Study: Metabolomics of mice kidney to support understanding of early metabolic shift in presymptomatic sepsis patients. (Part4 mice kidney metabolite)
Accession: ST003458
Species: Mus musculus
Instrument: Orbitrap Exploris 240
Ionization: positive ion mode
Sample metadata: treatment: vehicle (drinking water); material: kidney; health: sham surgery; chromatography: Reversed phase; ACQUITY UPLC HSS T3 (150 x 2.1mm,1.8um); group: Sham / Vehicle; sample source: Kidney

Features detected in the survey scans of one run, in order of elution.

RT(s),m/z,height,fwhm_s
434,687.365,7.4e5,3
434,818.116,6.6e5,3
434,756.428,5.7e5,3
434,858.235,5.0e5,3
434,910.171,4.8e5,2
434,873.454,4.3e5,3
434,756.628,3.8e5,4
434,743.076,3.5e5,3
434,562.571,3.5e5,3
434,686.791,3.5e5,3
434,687.868,3.1e5,3
434,820.945,2.9e5,3
434,207.159,2.5e5,5
434,916.492,2.1e5,5
434,857.734,2.1e5,5
434,828.436,1.9e5,3
434,751.652,1.0e6,3
434,782.614,7.3e5,2
434,751.903,7.2e5,3
434,782.813,4.6e5,3
434,782.514,4.1e5,3
434,777.438,4.0e5,3
434,782.713,3.8e5,3
434,825.213,3.2e5,3
434,562.321,2.0e5,3
434,187.126,1.7e5,107
434,808.416,1.5e5,6
435,155.047,1.3e6,3
435,103.039,1.1e6,3
435,199.094,1.1e6,3
435,177.112,1.0e6,3
435,332.197,8.9e5,3
435,121.049,5.7e5,3
435,127.015,5.2e5,3
435,101.060,3.4e5,7
435,778.194,3.2e5,5
436,356.254,3.4e5,3
436,913.483,2.3e5,6
436,392.255,2.2e5,3
436,905.002,1.5e6,3
436,791.670,9.5e5,3
436,876.258,9.0e5,5
436,876.458,7.4e5,3
436,791.418,6.8e5,5
436,891.479,6.5e5,2
436,876.055,5.8e5,3
436,730.216,4.0e5,3
436,193.122,2.6e5,3
436,875.857,2.5e5,3
436,640.397,1.9e5,6
436,863.216,1.8e5,4
436,169.086,1.5e5,4
437,775.430,1.4e6,3
437,88.021,1.1e6,3
437,179.107,8.4e5,5
437,151.112,8.2e5,3
437,740.426,7.8e5,3
437,223.130,6.5e5,3
437,730.383,6.4e5,3
437,179.961,6.3e5,3
437,133.101,5.6e5,3
437,740.176,5.1e5,2
437,202.144,4.7e5,4
437,93.070,4.5e5,3
437,867.517,4.1e5,5
437,225.018,3.5e5,3
437,163.061,3.3e5,3
437,181.071,3.0e5,3
437,189.037,2.5e5,3
437,142.123,2.4e5,3
437,125.096,1.8e5,3
437,123.080,1.5e5,7
437,168.138,1.5e5,3
438,211.094,1.6e6,3
438,690.870,1.3e6,3
438,651.353,1.2e6,3
438,690.619,1.1e6,3
438,651.102,8.7e5,3
438,203.128,6.0e5,3
438,189.112,5.6e5,3
438,171.102,5.6e5,3
438,776.201,5.3e5,5
438,867.339,4.2e5,5
438,123.117,4.0e5,13
438,183.102,3.7e5,12
438,867.279,3.2e5,3
438,775.990,2.9e5,3
438,920.486,2.8e5,5
438,842.254,2.7e5,3
438,776.253,9.0e5,3
438,819.433,8.7e5,3
438,626.867,7.6e5,3
438,149.060,5.0e5,3
438,867.457,3.6e5,3
438,868.134,3.4e5,3
438,819.603,3.0e5,4
438,777.307,2.7e5,5
438,701.881,2.0e5,3
439,819.266,4.6e5,6
439,776.147,4.5e5,6
439,819.212,4.4e5,3
439,776.358,4.1e5,5
439,819.323,4.1e5,4
439,226.191,3.9e5,3
439,195.138,3.4e5,8
439,819.490,2.8e5,4
439,808.993,2.0e5,3
439,172.133,1.6e6,3
439,155.107,8.5e5,5
439,185.114,7.4e5,3
439,83.085,5.5e5,3
439,819.156,4.9e5,5
439,173.117,4.2e5,7
439,819.379,4.0e5,6
439,109.101,3.5e5,14
439,867.579,3.0e5,5
439,154.123,2.8e5,3
439,137.096,1.9e5,5
440,380.252,1.4e6,3
440,195.099,5.1e5,3
440,213.160,4.1e5,3
440,187.133,2.1e5,3
441,732.096,4.8e5,2
441,819.544,3.3e5,7
441,213.149,2.5e5,9
441,72.081,1.4e5,7
442,645.373,1.2e6,3
442,129.091,7.6e5,3
442,853.606,2.4e5,3
442,198.149,1.1e6,3
442,776.076,1.0e6,3
442,775.966,7.9e5,3
442,698.570,5.6e5,3
442,776.412,5.4e5,4
442,698.369,5.1e5,3
442,775.740,4.2e5,3
442,791.291,3.4e5,3
443,89.071,1.5e6,3
443,713.176,1.5e6,3
443,838.565,9.4e5,3
443,862.801,9.3e5,3
443,891.342,9.2e5,3
443,768.183,7.4e5,2
443,891.469,7.3e5,3
443,177.127,7.3e5,3
443,838.312,7.2e5,3
443,712.974,7.1e5,3
443,775.853,6.8e5,4
443,768.071,6.5e5,3
443,186.149,5.3e5,5
443,863.134,5.2e5,4
443,958.213,5.2e5,3
443,767.957,5.0e5,5
443,698.469,4.4e5,3
443,758.303,4.3e5,3
443,768.404,4.0e5,5
443,765.400,3.4e5,6
443,698.670,3.3e5,3
443,788.417,3.0e5,5
443,864.329,2.7e5,6
443,891.843,2.3e5,3
443,183.138,1.2e6,4
443,207.159,1.2e6,3
443,745.391,1.2e6,4
443,792.640,1.2e6,3
443,713.076,1.1e6,3
443,891.218,1.1e6,3
443,713.477,1.1e6,3
443,758.402,9.9e5,3
443,745.503,8.9e5,3
443,838.688,8.5e5,3
443,891.092,8.1e5,5
443,792.752,8.0e5,3
443,838.438,7.7e5,3
443,758.507,7.4e5,3
443,745.613,7.4e5,3
443,745.725,5.9e5,3
443,958.074,5.6e5,4
443,737.389,5.5e5,5
443,227.212,5.1e5,3
443,838.187,4.6e5,3
443,829.809,4.5e5,3
443,891.720,3.4e5,3
443,957.930,2.7e5,3
444,761.733,1.5e6,5
444,856.698,1.3e6,5
444,222.146,1.2e6,3
444,95.085,1.0e6,3
444,857.073,1.0e6,6
444,761.509,9.1e5,5
444,685.659,7.9e5,3
444,762.067,7.5e5,5
444,334.178,7.2e5,3
444,685.860,6.8e5,4
444,857.322,6.1e5,3
444,201.149,5.9e5,3
444,685.559,5.5e5,5
444,165.127,5.1e5,3
444,758.204,4.4e5,5
444,113.096,4.4e5,3
